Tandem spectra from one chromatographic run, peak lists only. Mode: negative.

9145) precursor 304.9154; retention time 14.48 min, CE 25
DOMINANT (over 33%): 174.9560. INTERMEDIATE (8 to 33%): 146.9608. MINOR (up to 8%): 304.9164.

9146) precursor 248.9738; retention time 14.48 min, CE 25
DOMINANT (over 33%): 112.9849, 248.9741. MINOR (up to 8%): 180.9100, 180.9727.

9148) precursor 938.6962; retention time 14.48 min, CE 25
DOMINANT (over 33%): 112.9849. MINOR (up to 8%): 92.1288, 265.0961, 295.7076, 492.9561.

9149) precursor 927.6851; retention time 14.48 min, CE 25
DOMINANT (over 33%): 112.9849. INTERMEDIATE (8 to 33%): 799.6683. MINOR (up to 8%): 129.1668, 301.9053, 304.9601, 396.9200.

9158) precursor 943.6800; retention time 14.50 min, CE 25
DOMINANT (over 33%): 112.9850. MINOR (up to 8%): 126.9059, 344.8512, 799.6486.

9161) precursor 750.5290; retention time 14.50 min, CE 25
DOMINANT (over 33%): 126.9044. INTERMEDIATE (8 to 33%): 89.0235, 112.9849, 303.2340. MINOR (up to 8%): 98.0923, 175.1376, 217.8178, 227.2016, 303.7972, 342.8934, 620.6409.

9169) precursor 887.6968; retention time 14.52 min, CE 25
DOMINANT (over 33%): 827.7046. INTERMEDIATE (8 to 33%): 81.3601, 84.3267, 101.8435, 120.0898, 202.4963, 207.8748, 224.3895.

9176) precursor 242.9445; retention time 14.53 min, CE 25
DOMINANT (over 33%): 174.9559. INTERMEDIATE (8 to 33%): 146.9608.

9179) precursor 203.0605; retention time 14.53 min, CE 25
DOMINANT (over 33%): 161.0130. INTERMEDIATE (8 to 33%): 203.0605. MINOR (up to 8%): 114.9378, 118.9658, 156.9990, 158.9978, 160.8926, 201.0456.

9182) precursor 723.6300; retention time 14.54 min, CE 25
DOMINANT (over 33%): 166.4588, 222.2134, 287.7921.

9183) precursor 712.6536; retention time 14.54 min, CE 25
DOMINANT (over 33%): 89.0238, 666.6444. INTERMEDIATE (8 to 33%): 267.2346, 304.9156, 366.3752, 367.3608, 410.4029, 422.4038. MINOR (up to 8%): 87.0734, 99.0579, 217.8234, 255.2342, 295.7106, 354.9491, 408.3910.

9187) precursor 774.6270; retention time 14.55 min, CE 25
DOMINANT (over 33%): 112.9849. INTERMEDIATE (8 to 33%): 126.9043. MINOR (up to 8%): 112.8919, 200.8732, 203.8735, 327.2354.

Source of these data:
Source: Homo sapiens
MS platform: ABI Sciex 6600 TripleTOF
Genotype: wild type
Strain: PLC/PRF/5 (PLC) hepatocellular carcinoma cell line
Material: Cultured cells
Run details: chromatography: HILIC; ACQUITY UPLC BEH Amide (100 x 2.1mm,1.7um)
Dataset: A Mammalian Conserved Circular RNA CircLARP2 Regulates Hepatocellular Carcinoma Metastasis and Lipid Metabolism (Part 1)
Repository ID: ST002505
